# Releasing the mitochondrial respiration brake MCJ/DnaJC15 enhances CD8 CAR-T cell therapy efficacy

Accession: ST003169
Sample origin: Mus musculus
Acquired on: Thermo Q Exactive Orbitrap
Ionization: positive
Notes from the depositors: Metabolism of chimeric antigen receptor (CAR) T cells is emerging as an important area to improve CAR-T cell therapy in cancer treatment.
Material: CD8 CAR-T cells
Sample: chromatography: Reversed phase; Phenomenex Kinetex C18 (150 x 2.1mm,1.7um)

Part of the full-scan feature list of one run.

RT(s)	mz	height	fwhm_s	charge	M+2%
116	370.306	7.4e4	1	-	-
116	128.107	6.0e4	4	-	-
116	411.215	5.8e4	4	-	-
116	155.994	4.7e4	5	-	-
116	632.317	4.2e4	3	-	-
116	367.209	6.5e5	4	1	-
116	211.133	1.7e5	10	-	-
116	167.107	1.5e5	4	-	-
116	157.122	1.4e5	5	-	-
116	544.260	1.1e5	6	-	-
116	107.071	1.0e5	3	-	-
116	139.112	9.7e4	6	-	-
116	165.091	6.6e4	9	-	-
116	257.136	6.4e4	5	-	-
116	181.988	3.7e4	1	-	-
117	207.159	4.4e5	3	1	-
117	327.217	3.2e5	3	1	-
117	229.141	2.9e5	4	-	-
117	193.122	2.8e5	4	-	-
117	550.278	1.3e5	6	-	-
117	487.245	1.2e5	6	2	-
117	224.186	8.7e4	3	-	-
117	313.237	8.5e4	4	-	-
117	401.761	7.6e4	9	-	-
117	252.217	7.5e4	2	-	-
117	492.236	6.8e4	6	-	-
117	133.530	5.7e4	8	-	-
117	211.169	5.2e4	2	-	-
117	184.001	5.0e4	7	-	-
117	529.255	4.3e4	5	-	-
117	186.222	4.2e4	2	-	-
117	616.359	3.6e4	2	-	-
117	349.258	2.1e5	3	-	-
117	371.240	1.2e5	3	-	-
117	486.237	1.2e5	7	-	-
117	329.193	8.1e4	2	-	-
117	269.139	7.4e4	12	-	-
117	331.248	7.4e4	3	-	-
117	225.112	6.1e4	8	-	-
117	127.076	5.1e4	2	-	-
117	738.419	4.9e4	2	-	-
117	132.531	4.0e5	12	-	-
117	173.081	1.6e5	3	-	-
117	406.353	1.3e5	3	-	-
117	518.322	1.0e5	7	-	-
117	362.327	9.7e4	3	-	-
117	446.756	7.7e4	4	-	-
117	494.406	7.5e4	3	-	-
117	113.023	6.4e4	3	-	-
117	401.217	5.3e4	2	-	-
117	180.990	4.4e4	2	-	-
117	233.078	5.9e5	2	-	-
117	183.078	5.1e5	3	-	-
117	149.060	2.2e5	2	-	-
117	211.097	1.0e5	3	-	-
117	450.379	9.2e4	3	-	-
117	537.253	7.1e4	5	-	-
117	324.086	6.8e4	11	-	-
117	271.154	6.2e4	3	-	-
117	676.381	6.1e4	4	-	-
117	538.432	5.1e4	3	-	-
117	224.989	3.7e4	5	-	-
118	566.273	1.9e5	10	-	-
118	569.343	1.5e5	8	-	-
118	179.107	1.4e5	4	-	-
118	132.035	1.3e5	11	-	-
118	227.128	1.1e5	5	-	-
118	498.264	7.5e4	5	-	-
118	544.762	6.5e4	5	-	-
118	381.189	5.1e4	2	-	-
118	235.169	5.1e4	6	-	-
118	357.088	8.1e5	2	1	-
118	734.568	2.9e5	3	-	-
118	216.196	1.6e5	3	3	-
118	215.529	1.4e5	1	-	-
118	376.233	1.4e5	3	-	-
118	365.316	1.3e5	2	-	-
118	466.316	1.2e5	2	-	-
118	332.207	1.1e5	3	-	-
118	420.259	9.4e4	3	-	-
118	415.233	8.6e4	3	-	-
118	295.152	7.1e4	2	-	-
118	464.285	5.8e4	2	-	-
118	560.298	5.1e4	3	-	-
118	133.033	5.0e4	3	-	-
118	129.128	1.3e5	3	-	-
118	90.008	1.1e5	4	-	-
118	465.231	9.3e4	4	-	-
118	455.225	8.7e4	1	-	-
118	478.329	8.2e4	10	-	-
118	684.409	7.4e4	11	-	-
118	153.127	6.6e4	8	-	-
118	241.143	6.2e4	4	-	-
118	480.237	6.1e4	9	-	-
118	337.162	5.5e4	2	-	-
119	266.173	4.2e5	2	-	-
119	568.340	4.2e5	10	-	-
119	494.324	2.5e5	9	-	-
119	480.309	2.3e5	9	-	-
119	654.399	1.9e5	10	1	-
119	400.764	1.8e5	9	-	-
119	566.322	1.7e5	5	1	-
119	367.269	1.6e5	3	-	-
119	384.296	1.6e5	3	-	-
119	301.285	1.4e5	3	-	-
119	502.293	1.4e5	7	-	-
119	472.741	1.2e5	8	-	-
119	389.251	1.2e5	3	-	-
119	454.293	1.1e5	9	-	-
119	460.246	1.1e5	4	-	-
119	171.102	9.8e4	13	-	-
119	608.320	8.9e4	11	-	-
119	576.294	7.5e4	10	-	-
119	590.309	6.6e4	4	-	-
119	132.102	6.2e4	24	-	-
119	626.367	5.4e4	5	-	-
119	496.340	9.4e5	11	1	-
119	152.016	2.0e5	2	-	-
119	198.185	1.4e5	4	-	-
119	200.165	1.2e5	4	-	-
119	508.267	9.4e4	4	-	-
119	754.450	8.8e4	8	-	-
119	318.300	8.3e4	3	-	-
119	486.738	7.2e4	7	-	-
119	696.408	6.9e4	8	-	-
119	674.403	6.8e4	12	-	-
119	468.309	6.6e4	8	-	-
119	169.122	6.4e4	13	-	-
119	290.269	6.3e4	1	-	-
119	161.096	5.9e4	2	-	-
119	710.424	5.8e4	9	-	-
119	165.127	5.1e4	4	-	-
119	710.388	5.0e4	2	-	-
119	387.274	5.0e5	3	1	-
119	405.285	4.3e5	3	1	-
119	213.112	1.1e5	5	-	-
119	369.264	9.8e4	3	-	-
119	297.170	8.7e4	3	-	-
119	476.241	8.0e4	6	-	-
119	740.435	7.2e4	4	-	-
119	299.633	6.8e4	3	-	-
119	77.999	6.3e4	4	-	-
119	123.081	6.3e4	11	-	-
119	465.254	2.3e5	2	-	-
119	422.311	2.3e5	3	1	-
119	632.354	2.1e5	8	-	-
119	652.383	2.1e5	12	-	-
119	690.398	1.1e5	8	-	-
119	186.222	8.1e4	2	-	-
119	688.380	7.7e4	7	-	-
119	284.295	7.5e4	7	-	-
119	536.299	6.5e4	6	-	-
119	481.312	6.3e4	7	-	-
120	611.375	6.8e5	8	-	-
120	522.356	5.3e5	11	-	-
120	666.398	5.2e5	9	1	-
120	186.131	2.4e5	9	-	-
120	472.239	2.1e5	7	-	-
120	272.258	1.8e5	3	-	-
120	401.266	1.2e5	11	-	-
120	67.819	9.4e4	8	-	-
120	669.418	9.4e4	8	-	-
120	664.383	9.4e4	9	-	-
120	734.425	7.0e4	9	-	-
120	636.424	5.4e4	3	-	-
120	726.561	1.5e5	11	-	-
120	293.196	1.3e5	3	-	-
120	608.302	1.2e5	8	-	-
120	84.081	1.1e5	16	-	-
120	249.149	8.2e4	10	-	-
120	618.339	8.0e4	10	-	-
120	514.250	7.8e4	8	-	-
120	748.440	7.7e4	11	-	-
120	500.252	7.3e4	7	-	-
120	495.328	7.0e4	9	-	-
120	813.561	5.0e4	3	-	-
120	592.361	5.0e4	4	-	-
120	600.305	1.4e5	8	-	-
120	315.179	7.9e4	5	-	-
120	245.267	7.0e4	3	-	-
120	266.284	6.7e4	2	-	-
120	158.096	5.1e4	4	-	-
120	400.265	1.1e5	6	-	-
120	237.149	1.0e5	5	-	-
120	269.175	7.8e4	15	-	-
120	633.357	7.5e4	8	-	-
120	239.164	7.3e4	13	-	-
120	528.309	7.1e4	6	-	-
120	197.117	6.6e4	12	-	-
121	534.283	2.1e5	5	1	-
121	806.555	1.7e5	11	-	-
121	516.272	1.3e5	4	-	-
121	592.307	8.5e4	8	-	-
121	187.096	7.8e4	3	-	-
121	596.356	1.1e6	8	-	-
121	288.290	3.6e5	3	1	-
121	668.415	2.6e5	7	-	-
121	200.237	2.2e5	4	-	-
121	444.368	1.5e5	3	-	-
121	476.277	9.1e4	4	-	-
